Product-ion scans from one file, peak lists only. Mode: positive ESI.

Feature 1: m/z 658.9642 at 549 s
133.087 -- 999; 133.089 -- 897; 103.078 -- 742; 103.076 -- 729; 147.105 -- 578; 263.706 -- 503; 101.096 -- 474; 189.151 -- 445; 161.117 -- 399; 263.704 -- 394

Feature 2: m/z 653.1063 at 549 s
651.462 -- 999; 653.108 -- 733; 133.089 -- 654; 133.087 -- 506; 651.127 -- 501; 145.124 -- 342; 651.123 -- 328; 101.098 -- 309; 101.099 -- 249; 279.209 -- 220

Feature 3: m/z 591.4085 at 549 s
129.092 -- 999; 191.129 -- 890; 133.089 -- 806; 359.269 -- 734; 101.061 -- 650; 177.111 -- 552; 129.090 -- 527; 133.085 -- 512; 115.075 -- 509; 101.096 -- 505

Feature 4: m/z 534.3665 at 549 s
527.877 -- 999; 133.087 -- 928; 527.885 -- 785; 133.085 -- 764; 221.140 -- 759; 171.103 -- 662; 435.747 -- 617; 437.279 -- 597; 201.114 -- 530; 124.082 -- 515

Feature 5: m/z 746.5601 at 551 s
746.561 -- 999; 746.565 -- 834; 746.570 -- 493; 746.557 -- 343; 133.089 -- 275; 133.087 -- 220; 113.134 -- 151; 133.085 -- 134; 133.083 -- 116; 649.314 -- 98

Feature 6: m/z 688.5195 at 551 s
688.521 -- 999; 688.525 -- 897; 133.089 -- 479; 688.517 -- 457; 688.529 -- 319; 503.307 -- 252; 504.314 -- 85; 133.087 -- 80; 503.303 -- 66; 131.073 -- 60

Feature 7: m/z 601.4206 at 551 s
101.096 -- 999; 133.087 -- 529; 203.167 -- 506; 502.818 -- 407; 305.877 -- 394; 147.103 -- 376; 224.807 -- 371; 303.887 -- 366; 133.089 -- 363; 191.129 -- 363

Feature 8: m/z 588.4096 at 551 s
101.098 -- 999; 103.076 -- 984; 322.735 -- 834; 103.078 -- 799; 147.105 -- 793; 133.089 -- 778; 379.270 -- 778; 133.087 -- 773; 422.503 -- 738; 285.716 -- 733

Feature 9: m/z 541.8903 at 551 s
203.165 -- 999; 101.096 -- 876; 133.087 -- 858; 133.089 -- 775; 191.127 -- 626; 177.115 -- 619; 459.289 -- 583; 221.142 -- 550; 103.078 -- 507; 193.134 -- 485

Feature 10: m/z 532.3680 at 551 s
145.123 -- 999; 291.218 -- 605; 191.132 -- 597; 103.078 -- 585; 235.154 -- 541; 101.096 -- 461; 177.117 -- 439; 133.089 -- 408; 101.061 -- 400; 321.190 -- 372

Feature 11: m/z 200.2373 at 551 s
200.241 -- 999; 200.239 -- 532; 116.144 -- 127; 114.128 -- 61

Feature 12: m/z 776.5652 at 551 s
133.089 -- 999; 133.087 -- 983; 177.115 -- 679; 419.280 -- 614; 99.084 -- 559; 776.567 -- 559; 367.756 -- 516; 379.756 -- 516; 116.088 -- 505; 365.753 -- 494

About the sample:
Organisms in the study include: Penicillium atramentosum, Vibrio cholerae O1 biovar El Tor
Instrument: timsTOF fleX
Preparation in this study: LC-TIMS-MS/MS and MALDI-TIMS-qTOF imaging on a timsTOF fleX; samples at 1 mg/mL in methanol.
Sample: method: timsTOF fleX
Project: TIMSCONVERT Raw Data LC-TIMS-MS/MS MALDI-TIMS-qTOF-DD MAALDI-TIMS-qTOF-IMS
